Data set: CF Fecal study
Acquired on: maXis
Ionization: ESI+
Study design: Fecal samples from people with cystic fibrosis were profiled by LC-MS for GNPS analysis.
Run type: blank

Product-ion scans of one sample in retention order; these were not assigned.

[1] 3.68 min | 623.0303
269.938 18; 289.942 20; 353.960 31; 393.971 48; 413.979 28; 414.967 19; 415.977 28; 455.987 21; 457.982 17; 477.992 27;
478.985 21; 540.006 100; 541.015 16; 623.034 97

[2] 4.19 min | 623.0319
288.927 21; 289.949 26; 331.952 37; 333.950 24; 351.956 25; 393.971 59; 455.984 20; 475.995 35; 477.994 75; 540.006 100;
541.007 30; 558.018 33; 602.017 19; 623.034 47

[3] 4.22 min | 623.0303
208.964 29; 250.908 30; 267.946 27; 269.934 25; 331.950 41; 353.956 26; 393.968 64; 413.977 32; 455.987 40; 475.993 31;
477.986 35; 540.006 77; 558.013 55; 623.031 100

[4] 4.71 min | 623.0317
287.945 36; 290.924 25; 331.955 32; 333.953 30; 351.962 27; 393.973 72; 413.980 29; 415.973 29; 455.988 27; 475.995 36;
477.990 57; 540.008 100; 558.016 56; 623.035 77

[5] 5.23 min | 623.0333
269.936 31; 291.940 30; 331.956 43; 351.960 49; 393.965 35; 413.978 50; 415.969 31; 475.994 46; 477.990 53; 539.924 30;
540.006 73; 540.093 33; 558.015 38; 623.031 100

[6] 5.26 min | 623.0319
247.992 21; 248.982 22; 287.943 33; 299.256 17; 311.947 18; 351.960 26; 415.973 28; 455.986 30; 476.003 29; 477.988 38;
540.006 100; 541.007 21; 558.016 54; 623.037 66

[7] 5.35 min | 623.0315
247.929 38; 289.944 27; 290.006 25; 331.950 25; 393.972 31; 413.979 33; 455.990 43; 475.993 53; 477.985 52; 539.998 61;
541.008 36; 558.016 72; 621.420 62; 623.030 100

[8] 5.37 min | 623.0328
168.001 24; 248.979 30; 331.954 42; 351.961 31; 373.961 25; 393.969 34; 413.977 40; 457.981 29; 475.989 61; 477.989 52;
540.004 100; 558.021 41; 621.416 45; 623.031 74

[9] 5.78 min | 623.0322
289.945 20; 290.927 14; 291.936 20; 331.956 26; 351.957 23; 393.974 16; 413.977 19; 455.987 23; 475.991 15; 477.992 15;
496.004 18; 540.004 26; 558.009 40; 623.033 100

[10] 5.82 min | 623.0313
204.974 43; 311.958 23; 349.970 32; 351.963 33; 352.027 38; 373.963 38; 391.975 23; 475.993 54; 477.989 26; 478.985 27;
540.004 46; 540.991 37; 558.019 45; 623.032 100

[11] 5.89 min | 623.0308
125.990 28; 247.932 41; 287.953 33; 289.945 30; 331.953 26; 353.953 29; 393.970 76; 413.981 35; 455.991 38; 475.993 56;
477.993 44; 540.005 98; 558.017 30; 623.034 100

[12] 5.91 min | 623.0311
267.949 25; 274.937 22; 309.954 19; 331.958 28; 391.980 23; 413.977 41; 455.987 50; 475.988 46; 477.985 40; 494.004 21;
540.001 100; 540.993 19; 558.015 57; 623.034 86

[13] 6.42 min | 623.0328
234.979 15; 393.962 17; 475.998 18; 477.987 16; 540.009 67; 558.021 25; 623.029 100

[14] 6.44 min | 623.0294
155.009 43; 204.977 39; 287.945 67; 349.976 33; 351.957 34; 393.973 39; 413.976 58; 415.980 65; 455.984 36; 457.983 33;
540.003 100; 558.013 60; 623.026 97

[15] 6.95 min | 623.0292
289.943 25; 331.954 31; 333.947 20; 351.958 23; 353.949 26; 393.972 52; 413.983 30; 415.979 26; 455.987 57; 475.993 26;
477.990 44; 540.007 100; 558.015 39; 623.034 68

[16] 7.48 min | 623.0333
168.003 22; 274.939 15; 290.931 20; 307.949 17; 333.954 17; 351.961 15; 373.970 16; 393.965 27; 413.978 40; 415.976 28;
475.992 22; 477.988 30; 540.007 55; 623.031 100

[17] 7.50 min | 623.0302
184.963 37; 269.937 49; 289.946 31; 331.954 30; 352.941 32; 391.976 30; 393.970 29; 413.984 41; 455.986 29; 477.988 61;
478.985 29; 540.006 100; 558.013 49; 623.032 96

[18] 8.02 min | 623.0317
204.967 25; 248.979 37; 333.946 35; 351.957 27; 393.963 88; 395.967 66; 413.982 60; 455.986 53; 457.977 27; 475.993 36;
477.988 82; 540.007 81; 558.020 52; 623.031 100

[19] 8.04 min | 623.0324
225.968 71; 285.951 33; 289.944 37; 331.952 75; 351.962 30; 353.952 39; 373.960 51; 393.970 53; 415.979 50; 455.989 59;
475.996 65; 540.006 79; 558.023 32; 623.029 100

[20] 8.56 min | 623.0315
309.945 37; 331.955 26; 391.972 47; 414.973 30; 415.980 27; 455.987 44; 457.971 57; 475.992 38; 540.005 94; 558.019 64;
623.031 100

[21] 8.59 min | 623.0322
291.934 34; 331.964 44; 351.968 33; 352.947 26; 373.974 23; 413.974 23; 455.983 47; 475.983 60; 540.006 66; 558.021 29;
623.037 100

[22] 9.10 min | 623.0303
311.954 86; 331.950 37; 351.958 64; 352.937 44; 353.959 39; 373.963 39; 393.969 63; 395.966 47; 413.975 35; 455.991 44;
475.990 41; 477.989 38; 540.009 92; 623.026 100

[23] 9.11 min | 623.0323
289.944 38; 393.975 45; 413.968 41; 416.975 43; 455.989 68; 475.989 76; 477.986 51; 540.007 64; 558.028 33; 623.032 100

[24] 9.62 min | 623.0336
168.001 47; 243.946 28; 269.942 42; 329.966 35; 331.955 34; 393.971 51; 413.973 58; 415.982 26; 455.993 42; 457.974 28;
477.993 41; 540.002 92; 558.034 33; 623.034 100

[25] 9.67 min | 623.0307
125.994 36; 245.934 30; 287.949 39; 329.954 31; 354.930 38; 393.973 43; 411.977 25; 413.980 23; 455.985 34; 476.003 23;
477.986 32; 540.004 42; 558.020 21; 623.032 100

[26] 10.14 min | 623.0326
244.163 31; 311.946 31; 331.954 46; 353.962 33; 371.965 36; 395.964 53; 413.976 45; 415.973 28; 455.992 59; 475.992 33;
477.988 28; 540.005 65; 577.137 30; 623.031 100

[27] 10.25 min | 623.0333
232.937 34; 289.944 52; 311.946 52; 331.957 72; 339.281 48; 413.977 36; 415.970 37; 475.986 43; 496.078 32; 520.044 38;
540.006 100; 558.024 95; 623.032 91

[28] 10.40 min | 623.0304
269.942 28; 339.290 37; 353.951 30; 393.974 67; 415.971 72; 455.994 50; 477.988 38; 540.006 49; 623.030 100

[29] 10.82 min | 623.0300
248.916 31; 267.949 22; 287.942 25; 339.284 36; 353.955 29; 391.975 37; 393.970 29; 395.971 31; 414.960 27; 455.985 25;
494.016 32; 540.016 72; 619.537 29; 623.036 100

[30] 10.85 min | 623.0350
264.268 37; 339.285 32; 341.290 24; 540.009 100; 604.607 27; 623.028 91

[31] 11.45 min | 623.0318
123.121 17; 236.235 17; 262.254 16; 264.268 98; 282.280 19; 339.289 28; 341.305 25; 475.986 17; 540.004 28; 604.603 42;
605.595 32; 623.027 100

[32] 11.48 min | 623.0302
236.240 24; 264.268 79; 265.269 46; 274.934 21; 282.276 27; 339.289 39; 341.308 28; 475.994 24; 477.993 35; 540.004 27;
604.601 84; 605.605 40; 619.362 38; 623.036 100

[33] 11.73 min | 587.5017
585.457 5; 587.504 100

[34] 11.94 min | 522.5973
270.313 4; 522.597 100

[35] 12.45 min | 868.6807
521.257 4; 533.254 43; 534.256 21; 592.268 64; 593.274 100; 594.279 19; 868.688 8

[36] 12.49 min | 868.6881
459.219 4; 533.256 67; 534.258 20; 564.276 6; 592.268 41; 593.276 100; 594.277 42; 868.683 20

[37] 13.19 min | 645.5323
244.167 5; 643.525 100; 645.534 10

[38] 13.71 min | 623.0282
264.270 16; 269.932 23; 309.958 18; 311.948 19; 334.933 21; 393.966 39; 455.992 21; 477.992 23; 540.007 39; 558.016 17;
603.533 34; 623.026 100

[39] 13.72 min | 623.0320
289.941 34; 331.954 42; 354.948 25; 393.968 49; 415.976 41; 455.986 50; 477.988 49; 540.007 75; 558.025 61; 623.029 100

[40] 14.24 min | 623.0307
229.928 21; 291.936 21; 331.953 38; 351.958 28; 393.966 53; 411.977 26; 413.977 26; 415.970 43; 455.987 23; 475.993 30;
477.986 39; 540.004 82; 558.020 72; 623.029 100

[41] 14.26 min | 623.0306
269.936 27; 287.947 16; 289.940 21; 329.959 24; 331.954 33; 333.949 19; 371.959 16; 393.965 31; 457.979 20; 475.996 34;
477.989 54; 540.006 73; 558.014 34; 623.030 100

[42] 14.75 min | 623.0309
125.988 15; 250.911 14; 269.936 16; 331.954 29; 333.961 15; 393.970 28; 413.980 23; 415.975 16; 455.984 36; 475.997 24;
477.991 32; 540.008 100; 558.020 27; 623.030 70

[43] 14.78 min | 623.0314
204.974 34; 329.962 24; 351.956 28; 393.969 67; 395.968 25; 411.976 27; 413.976 41; 415.972 39; 455.987 65; 475.994 29;
477.982 100; 540.008 67; 558.016 30; 623.036 86
